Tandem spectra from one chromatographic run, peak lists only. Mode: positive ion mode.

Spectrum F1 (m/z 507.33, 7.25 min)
- major: 507.33
- moderate: 139.40 / 146.02 / 160.47 / 169.08 / 197.95 / 202.10 / 275.16 / 382.20 / 441.24 / 495.75 / 505.26 / 505.31 / 505.35

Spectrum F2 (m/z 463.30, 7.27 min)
- major: 463.30
- moderate: 111.04 / 188.61 / 253.12 / 307.26 / 338.19 / 360.24 / 392.29 / 435.40 / 457.21 / 457.84 / 463.22 / 463.36 / 463.39

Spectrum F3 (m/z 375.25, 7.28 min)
- major: 375.25
- moderate: 58.55 / 71.88 / 139.08 / 224.89 / 244.90 / 249.14 / 256.94 / 312.33 / 314.17 / 317.86 / 373.22
- minor: 375.37

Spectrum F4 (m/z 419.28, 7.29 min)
- major: 419.28
- moderate: 120.00 / 127.04 / 171.06 / 192.16 / 224.93 / 238.11 / 257.15 / 257.54 / 261.11 / 291.16 / 330.07 / 399.40 / 419.33

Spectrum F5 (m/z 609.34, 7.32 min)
- major: 609.33
- moderate: 176.80 / 233.08 / 239.09 / 240.81 / 275.12 / 311.30 / 359.26 / 372.17 / 397.65 / 407.31 / 465.20 / 521.29 / 523.34

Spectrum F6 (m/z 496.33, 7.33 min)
- major: 496.33
- moderate: 84.05 / 116.08 / 146.75 / 184.73 / 193.08 / 235.13 / 290.92 / 312.88 / 321.04 / 430.16 / 443.23 / 493.32 / 494.34

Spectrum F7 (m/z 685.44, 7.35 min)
- major: 157.10 / 269.13 / 292.93 / 341.24 / 411.10 / 471.86 / 496.09 / 532.37 / 621.43 / 643.14 / 685.41
- moderate: 210.08 / 211.08 / 599.51

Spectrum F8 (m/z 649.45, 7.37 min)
- major: 149.04 / 158.98 / 226.95 / 233.60 / 240.92 / 256.89 / 259.17 / 275.00 / 326.91 / 343.24 / 361.16 / 470.21 / 616.25 / 649.45

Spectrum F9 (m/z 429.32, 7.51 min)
- major: 226.95 / 429.32
- moderate: 123.04 / 139.00 / 140.96 / 158.96 / 161.01 / 182.83 / 206.01 / 324.19 / 347.21 / 384.39 / 401.42 / 429.20

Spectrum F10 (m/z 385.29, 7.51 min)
- major: 385.29
- moderate: 177.05 / 202.08 / 217.03 / 224.07 / 293.70 / 294.15 / 342.77 / 351.17 / 379.66 / 385.25

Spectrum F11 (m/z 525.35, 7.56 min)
- major: 525.35
- moderate: 95.60 / 108.08 / 135.08 / 137.06 / 176.06 / 183.06 / 265.14 / 301.88 / 307.14 / 391.29 / 455.21 / 455.26 / 467.36

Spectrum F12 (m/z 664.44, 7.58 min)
- major: 644.80 / 664.43
- moderate: 214.08 / 217.06 / 237.12 / 245.72 / 249.11 / 266.11 / 301.20 / 321.35 / 491.29 / 591.38 / 613.34 / 645.42

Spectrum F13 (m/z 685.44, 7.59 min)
- major: 141.83 / 221.12 / 261.14 / 329.24 / 345.21 / 357.16 / 359.17 / 371.17 / 447.35 / 518.33 / 638.12 / 682.45 / 685.45 / 685.64

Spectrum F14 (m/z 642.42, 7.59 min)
- major: 640.40 / 642.42
- moderate: 168.10 / 209.08 / 255.71 / 259.40 / 335.65 / 371.17 / 372.15 / 399.30 / 420.25 / 439.22 / 508.22 / 572.13

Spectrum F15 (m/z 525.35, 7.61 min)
- major: 57.16 / 148.07 / 184.89 / 186.88 / 240.93 / 252.87 / 299.19 / 322.17 / 505.32 / 522.33 / 522.40 / 523.37 / 525.35 / 525.41

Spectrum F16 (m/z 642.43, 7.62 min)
- major: 158.96 / 187.08 / 262.90 / 277.15 / 283.27 / 301.22 / 342.87 / 383.13 / 460.81 / 539.18 / 642.42
- moderate: 343.26 / 632.37 / 640.92

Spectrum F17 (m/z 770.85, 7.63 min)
- major: 158.96 / 226.95
- moderate: 165.08 / 175.23 / 177.09 / 236.30 / 250.14 / 287.54 / 327.32 / 373.16 / 385.24 / 447.36 / 497.04 / 702.41

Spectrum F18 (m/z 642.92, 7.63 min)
- major: 57.88 / 144.07 / 302.21 / 371.16 / 372.17 / 391.15 / 400.23 / 439.17 / 564.78 / 606.37 / 640.38 / 640.72 / 641.33 / 642.93

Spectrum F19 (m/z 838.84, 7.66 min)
- major: 144.07 / 158.96 / 226.95 / 294.94 / 333.11 / 430.92 / 561.79 / 598.27
- moderate: 174.94 / 288.93 / 471.23 / 504.96 / 614.54 / 632.21

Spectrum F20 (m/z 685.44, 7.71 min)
- major: 95.59 / 153.66 / 220.93 / 228.17 / 251.13 / 324.88 / 368.71 / 433.39 / 474.35 / 477.32 / 664.11 / 685.43 / 685.45 / 685.66

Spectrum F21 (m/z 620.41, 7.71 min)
- major: 620.40
- moderate: 134.09 / 166.09 / 175.10 / 179.17 / 197.06 / 262.12 / 298.52 / 303.15 / 419.06 / 549.30 / 551.43 / 608.30 / 620.35

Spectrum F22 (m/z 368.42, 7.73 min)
- major: 368.43
- moderate: 66.01 / 78.12 / 175.11 / 183.76 / 186.65 / 261.92 / 294.15 / 300.67 / 319.13 / 323.22 / 341.95 / 366.09 / 368.46

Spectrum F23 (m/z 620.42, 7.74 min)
- major: 620.41
- moderate: 90.98 / 116.14 / 215.24 / 232.09 / 241.14 / 273.17 / 285.04 / 294.93 / 319.12 / 333.86 / 391.29 / 503.35 / 533.06

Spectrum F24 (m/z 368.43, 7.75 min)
- major: 368.42
- moderate: 59.08 / 63.47 / 104.34 / 106.56 / 140.96 / 141.76 / 173.48 / 184.90 / 185.03 / 186.99 / 228.14 / 330.13 / 366.20

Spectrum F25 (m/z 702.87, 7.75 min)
- major: 158.96 / 226.95 / 700.48
- moderate: 71.59 / 119.09 / 160.04 / 174.95 / 195.13 / 227.95 / 321.15 / 362.92 / 389.29 / 439.26 / 699.98

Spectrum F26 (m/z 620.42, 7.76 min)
- major: 158.96 / 620.42
- moderate: 223.06 / 251.14 / 335.14 / 346.13 / 413.35 / 463.24 / 527.41 / 549.36 / 596.71 / 600.48 / 620.21 / 620.73

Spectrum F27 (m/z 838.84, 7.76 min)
- major: 158.96 / 165.33 / 226.95 / 362.93 / 371.19 / 379.20 / 430.92
- moderate: 123.04 / 134.08 / 227.96 / 300.89 / 433.24 / 649.81 / 836.05

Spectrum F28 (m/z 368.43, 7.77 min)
- major: 368.43
- moderate: 186.43 / 207.17 / 273.42 / 285.02 / 299.11 / 324.32 / 337.81 / 338.49 / 362.02 / 366.21 / 368.49
- minor: 364.83 / 368.31

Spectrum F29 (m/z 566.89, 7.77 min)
- major: 158.96 / 184.88 / 223.11 / 226.95 / 238.10 / 516.36 / 536.34
- moderate: 160.59 / 187.04 / 277.17 / 279.16 / 325.18 / 522.46 / 565.24

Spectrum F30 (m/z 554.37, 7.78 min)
- major: 554.37
- moderate: 123.04 / 162.94 / 205.21 / 229.90 / 232.10 / 322.85 / 362.86 / 387.24 / 405.35 / 406.90 / 501.36 / 552.37 / 554.77

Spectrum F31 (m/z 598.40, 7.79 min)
- major: 598.40
- moderate: 149.09 / 158.99 / 191.11 / 205.12 / 226.94 / 330.26 / 333.27 / 358.24 / 374.82 / 526.33 / 531.30 / 562.37 / 595.64

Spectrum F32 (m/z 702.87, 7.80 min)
- major: 158.96 / 226.95
- moderate: 90.98 / 102.95 / 134.04 / 191.09 / 235.14 / 290.14 / 356.15 / 427.96 / 440.15 / 487.37 / 490.32 / 700.48

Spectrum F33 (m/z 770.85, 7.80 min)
- major: 158.96 / 226.95
- moderate: 107.09 / 141.58 / 165.10 / 205.16 / 235.14 / 241.12 / 387.69 / 431.37 / 447.37 / 629.92 / 770.68 / 771.00

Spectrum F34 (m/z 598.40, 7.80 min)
- major: 412.84 / 598.40 / 598.44
- moderate: 125.05 / 135.06 / 141.96 / 158.96 / 226.95 / 227.95 / 409.77 / 476.83 / 485.29 / 494.28 / 571.47

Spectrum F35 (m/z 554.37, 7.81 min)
- major: 554.37
- moderate: 65.35 / 96.25 / 217.06 / 222.63 / 223.09 / 237.12 / 259.95 / 297.23 / 440.19 / 481.22 / 493.31 / 551.34 / 552.64

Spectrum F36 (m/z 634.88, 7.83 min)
- major: 158.97 / 226.95 / 598.40 / 598.90
- moderate: 116.26 / 165.09 / 190.94 / 206.07 / 244.16 / 283.27 / 496.31 / 554.87 / 597.90 / 635.09

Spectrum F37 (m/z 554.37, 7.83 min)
- major: 554.36
- moderate: 77.37 / 147.92 / 226.95 / 237.21 / 255.15 / 283.27 / 389.28 / 400.84 / 415.13 / 532.35 / 551.30 / 551.38 / 554.60

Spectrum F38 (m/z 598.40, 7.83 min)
- major: 598.40
- moderate: 123.04 / 158.97 / 177.13 / 226.95 / 227.95 / 230.93 / 237.10 / 298.34 / 340.20 / 355.25 / 361.26 / 471.42 / 542.74

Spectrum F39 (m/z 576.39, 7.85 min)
- major: 262.90 / 576.39
- moderate: 119.09 / 220.99 / 247.07 / 263.14 / 263.17 / 267.12 / 330.88 / 408.25 / 445.24 / 463.37 / 574.44 / 574.83

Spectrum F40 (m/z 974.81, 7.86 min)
- major: 226.95 / 430.92
- moderate: 109.32 / 130.56 / 132.91 / 158.96 / 252.23 / 263.17 / 269.97 / 438.95 / 453.23 / 564.95 / 574.73 / 628.24

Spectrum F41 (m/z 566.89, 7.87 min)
- major: 158.96
- moderate: 84.96 / 88.37 / 103.02 / 159.97 / 225.67 / 226.95 / 227.96 / 275.14 / 393.17 / 490.66 / 503.35 / 548.35 / 563.37

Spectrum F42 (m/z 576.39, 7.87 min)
- major: 576.39
- moderate: 83.96 / 152.10 / 226.96 / 237.15 / 347.19 / 371.15 / 372.17 / 420.87 / 511.37 / 529.29 / 571.35 / 574.39 / 576.58

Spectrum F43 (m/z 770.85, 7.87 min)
- major: 59.15 / 158.96 / 193.42 / 225.86 / 226.95 / 362.97 / 430.91 / 433.92 / 685.65
- moderate: 90.97 / 187.51 / 355.28 / 411.27 / 461.44

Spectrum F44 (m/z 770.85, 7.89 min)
- major: 158.96 / 226.95 / 362.92
- moderate: 95.28 / 128.65 / 193.08 / 226.99 / 227.96 / 400.82 / 543.44 / 599.25 / 600.92 / 733.73 / 736.97

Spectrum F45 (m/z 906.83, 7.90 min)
- major: 226.95 / 294.94 / 362.94 / 430.92
- moderate: 79.28 / 117.10 / 132.99 / 135.01 / 158.96 / 200.01 / 227.96 / 329.05 / 388.90 / 691.88

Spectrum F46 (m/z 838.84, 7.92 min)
- major: 226.95 / 294.93 / 362.93
- moderate: 158.96 / 160.97 / 200.93 / 305.18 / 430.91 / 511.34 / 588.80 / 632.94 / 741.50 / 802.54 / 814.01

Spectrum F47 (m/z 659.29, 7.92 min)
- major: 659.28
- moderate: 182.95 / 226.95 / 261.22 / 320.87 / 338.92 / 475.39 / 503.41 / 598.44 / 639.44 / 646.19 / 646.87 / 648.71 / 656.46

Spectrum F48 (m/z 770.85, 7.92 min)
- major: 158.96 / 226.95 / 226.99
- moderate: 153.05 / 162.06 / 165.13 / 181.08 / 231.09 / 362.93 / 372.16 / 437.30 / 599.08 / 767.52 / 768.67

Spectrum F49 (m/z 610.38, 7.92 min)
- major: 137.01 / 267.62 / 271.84 / 321.18 / 330.25 / 361.27 / 535.81 / 540.35 / 544.30 / 576.37 / 576.87 / 577.91 / 608.39 / 610.37

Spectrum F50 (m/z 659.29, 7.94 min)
- major: 659.29
- moderate: 317.17 / 371.15 / 391.17 / 392.16 / 415.30 / 459.40 / 570.08 / 581.24 / 628.37 / 656.55 / 657.45 / 659.53 / 659.60

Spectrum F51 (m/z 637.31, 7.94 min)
- major: 226.95 / 337.03 / 393.08 / 525.18 / 581.24
- moderate: 147.12 / 148.12 / 159.08 / 227.05 / 239.05 / 469.12 / 526.19 / 582.24 / 637.31

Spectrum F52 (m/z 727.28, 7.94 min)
- major: 659.29
- moderate: 201.71 / 214.11 / 226.96 / 396.19 / 474.41 / 592.11 / 659.36 / 659.72 / 660.29 / 661.26 / 677.32 / 685.44 / 725.24

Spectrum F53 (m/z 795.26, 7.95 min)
- major: 149.71 / 201.13 / 226.96 / 252.87 / 384.86 / 430.92 / 456.58 / 622.56 / 659.29 / 671.75 / 730.46 / 758.04 / 793.54 / 795.55

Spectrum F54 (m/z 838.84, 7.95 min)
- major: 158.96 / 226.95 / 362.93 / 659.27
- moderate: 68.51 / 136.00 / 155.19 / 201.13 / 205.12 / 228.95 / 237.12 / 469.74 / 723.80 / 836.54

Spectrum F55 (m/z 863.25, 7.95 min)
- major: 101.97 / 140.51 / 158.96 / 195.26 / 226.95 / 228.23 / 231.10 / 438.19 / 439.16 / 511.29 / 659.28 / 659.88 / 660.29 / 729.52

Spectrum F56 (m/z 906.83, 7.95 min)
- major: 158.96 / 226.95 / 294.94 / 362.92 / 430.91 / 659.29
- moderate: 216.93 / 220.68 / 434.30 / 564.80 / 606.42 / 633.27 / 679.82 / 730.78

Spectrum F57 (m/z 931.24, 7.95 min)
- major: 53.99 / 226.95 / 659.27 / 673.77
- moderate: 51.27 / 205.13 / 223.15 / 291.20 / 292.24 / 293.11 / 354.16 / 651.10 / 660.32 / 928.65

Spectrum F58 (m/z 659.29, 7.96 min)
- major: 659.29
- moderate: 135.00 / 174.14 / 244.67 / 252.88 / 385.18 / 388.18 / 440.85 / 495.25 / 639.09 / 643.16 / 656.58 / 657.53 / 659.09

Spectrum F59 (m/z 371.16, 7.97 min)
- major: 110.61 / 139.07 / 217.06 / 368.43 / 371.29
- moderate: 139.08 / 147.10 / 232.16 / 237.10 / 238.04 / 262.13 / 268.27 / 369.43 / 371.15

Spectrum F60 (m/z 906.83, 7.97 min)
- major: 158.97 / 226.95 / 226.99 / 242.33 / 362.92 / 362.96 / 430.91
- moderate: 77.76 / 277.02 / 285.12 / 289.19 / 316.90 / 447.31 / 904.75

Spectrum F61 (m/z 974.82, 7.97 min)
- major: 226.95 / 362.92
- moderate: 158.96 / 223.17 / 226.83 / 405.28 / 430.92 / 432.92 / 503.84 / 540.79 / 577.01 / 620.84 / 810.60 / 870.01

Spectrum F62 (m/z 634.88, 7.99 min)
- major: 52.15 / 105.69 / 158.96 / 226.95 / 256.10 / 298.93 / 337.03 / 363.30 / 393.08 / 424.90 / 439.31 / 598.38 / 598.89 / 634.75

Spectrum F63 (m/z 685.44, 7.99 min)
- major: 198.13 / 353.26 / 485.38 / 685.44
- moderate: 185.09 / 230.94 / 252.27 / 371.16 / 460.81 / 520.38 / 540.99 / 670.74 / 683.13 / 683.64

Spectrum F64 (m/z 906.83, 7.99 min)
- major: 137.47 / 226.95 / 263.13 / 345.17 / 362.94 / 498.89 / 498.94
- moderate: 228.04 / 327.25 / 335.39 / 362.91 / 460.90 / 624.81 / 642.59

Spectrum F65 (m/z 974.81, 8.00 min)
- major: 226.95 / 430.91 / 445.64
- moderate: 135.01 / 158.96 / 160.04 / 292.95 / 309.14 / 312.24 / 319.23 / 323.01 / 329.45 / 362.92 / 498.94

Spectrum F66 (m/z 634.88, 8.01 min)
- major: 158.96 / 226.95
- moderate: 58.50 / 109.10 / 189.01 / 213.11 / 230.92 / 362.93 / 373.15 / 405.31 / 430.85 / 570.12 / 611.15 / 633.01

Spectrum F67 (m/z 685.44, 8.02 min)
- major: 685.43
- moderate: 131.07 / 135.08 / 158.96 / 194.11 / 305.12 / 332.17 / 353.26 / 385.13 / 389.86 / 429.31 / 661.05 / 683.42 / 685.52

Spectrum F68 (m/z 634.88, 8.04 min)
- major: 157.11 / 158.96 / 226.95 / 590.42
- moderate: 143.47 / 164.92 / 207.13 / 279.15 / 446.28 / 507.41 / 532.86 / 569.33 / 614.06 / 633.06

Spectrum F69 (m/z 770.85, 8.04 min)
- major: 158.97 / 226.95
- moderate: 51.44 / 52.56 / 277.15 / 289.99 / 299.20 / 330.25 / 345.22 / 362.92 / 388.86 / 428.82 / 770.47 / 770.53

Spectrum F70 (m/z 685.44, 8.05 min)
- major: 226.95 / 685.44
- moderate: 115.09 / 199.17 / 307.08 / 336.26 / 351.20 / 411.20 / 427.35 / 431.43 / 629.43 / 643.28 / 653.95 / 674.36

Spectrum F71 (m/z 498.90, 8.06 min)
- major: 90.98 / 145.10 / 151.33 / 158.96 / 172.14 / 181.08 / 184.89 / 226.95 / 240.24 / 289.10 / 322.85 / 367.19 / 402.26 / 457.36

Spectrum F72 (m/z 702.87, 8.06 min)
- major: 226.95
- moderate: 90.98 / 158.96 / 165.36 / 227.96 / 249.99 / 294.93 / 365.13 / 371.17 / 505.40 / 554.37 / 685.62 / 699.60 / 700.48

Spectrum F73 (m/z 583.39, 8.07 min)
- major: 583.39
- moderate: 125.14 / 131.24 / 158.90 / 158.96 / 226.96 / 242.92 / 264.94 / 328.29 / 538.90 / 564.25 / 569.39 / 580.33 / 580.40

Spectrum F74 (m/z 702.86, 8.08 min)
- major: 158.96 / 226.95
- moderate: 57.51 / 90.98 / 134.02 / 145.68 / 208.11 / 239.13 / 349.13 / 361.24 / 430.94 / 496.37 / 648.11 / 700.56

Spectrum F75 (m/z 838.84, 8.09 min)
- major: 158.96 / 226.95 / 362.93
- moderate: 123.58 / 171.35 / 193.08 / 285.18 / 296.49 / 338.24 / 395.08 / 420.80 / 430.91 / 632.74 / 644.67

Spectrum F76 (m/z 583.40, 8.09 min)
- major: 581.46 / 583.40
- moderate: 92.90 / 107.96 / 147.08 / 158.96 / 216.44 / 268.87 / 271.27 / 277.18 / 396.87 / 402.85 / 581.36 / 583.70

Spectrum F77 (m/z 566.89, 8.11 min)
- major: 158.96 / 226.95
- moderate: 82.33 / 160.97 / 184.89 / 227.96 / 350.18 / 371.24 / 513.20 / 527.35 / 533.39 / 563.39 / 564.89 / 566.70

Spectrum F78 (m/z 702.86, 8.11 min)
- major: 158.96 / 226.95
- moderate: 90.98 / 99.10 / 114.32 / 129.88 / 178.25 / 221.11 / 279.20 / 362.92 / 474.90 / 637.45 / 676.79 / 699.55

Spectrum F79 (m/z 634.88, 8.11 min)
- major: 158.96 / 226.95
- moderate: 50.42 / 72.08 / 90.98 / 144.08 / 184.92 / 201.04 / 204.03 / 429.23 / 518.81 / 519.48 / 634.92 / 635.06

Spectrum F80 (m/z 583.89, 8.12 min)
- major: 175.04 / 581.35 / 583.89
- moderate: 107.97 / 144.05 / 157.02 / 229.06 / 231.61 / 355.18 / 530.38 / 553.87 / 559.44 / 582.04 / 583.83

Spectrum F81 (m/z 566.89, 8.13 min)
- major: 58.17 / 103.39 / 109.10 / 158.96 / 162.94 / 226.95 / 227.95 / 564.37
- moderate: 159.96 / 162.03 / 162.81 / 388.89 / 532.35 / 565.29

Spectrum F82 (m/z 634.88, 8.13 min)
- major: 158.96 / 226.95
- moderate: 49.68 / 86.15 / 127.96 / 159.97 / 235.13 / 294.94 / 406.77 / 483.75 / 537.48 / 617.40 / 632.38 / 634.90

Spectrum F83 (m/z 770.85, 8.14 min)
- major: 226.95 / 362.93
- moderate: 110.12 / 137.13 / 158.96 / 164.05 / 167.49 / 184.89 / 202.51 / 203.30 / 221.16 / 294.93 / 599.34 / 736.43

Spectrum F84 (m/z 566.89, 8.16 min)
- major: 90.99 / 158.96 / 179.10 / 184.88 / 222.16 / 226.95 / 238.12 / 264.52 / 301.87 / 323.16 / 352.50 / 356.23
- moderate: 91.43 / 128.95

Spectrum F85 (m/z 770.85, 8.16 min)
- major: 158.96 / 226.95
- moderate: 46.83 / 90.98 / 97.92 / 110.06 / 227.95 / 263.15 / 343.11 / 362.93 / 430.90 / 610.79 / 687.47 / 751.10

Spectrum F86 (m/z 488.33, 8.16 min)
- major: 69.17 / 109.07 / 164.63 / 199.09 / 222.91 / 265.10 / 303.19 / 417.22 / 427.21 / 429.36 / 432.35 / 433.33 / 486.28 / 488.37

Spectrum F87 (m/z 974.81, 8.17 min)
- major: 158.96 / 205.94 / 226.95 / 362.93 / 430.91
- moderate: 150.22 / 201.96 / 227.10 / 235.12 / 273.35 / 482.01 / 559.31 / 566.82 / 632.47

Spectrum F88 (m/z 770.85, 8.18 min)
- major: 226.95
- moderate: 84.76 / 158.96 / 226.99 / 255.12 / 257.73 / 284.88 / 315.17 / 628.48 / 749.53 / 751.50 / 760.00 / 767.50 / 770.62

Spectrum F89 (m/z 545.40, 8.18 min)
- major: 543.52 / 545.40
- moderate: 69.56 / 123.04 / 158.97 / 195.10 / 250.90 / 323.87 / 366.90 / 458.41 / 510.35 / 515.31 / 542.36 / 542.84

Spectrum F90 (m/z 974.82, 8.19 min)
- major: 158.96 / 226.95 / 362.93 / 430.92 / 498.89
- moderate: 91.89 / 234.38 / 278.30 / 309.15 / 319.16 / 335.21 / 465.22 / 468.94 / 796.86

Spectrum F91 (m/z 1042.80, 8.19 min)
- major: 158.96 / 226.95 / 362.92 / 430.92 / 498.91
- moderate: 56.19 / 61.10 / 62.45 / 218.61 / 295.94 / 360.17 / 674.91 / 747.41 / 795.67

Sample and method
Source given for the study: Actinomyces
MS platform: maXis
Dataset: ICBG Stuffs Upload
MassIVE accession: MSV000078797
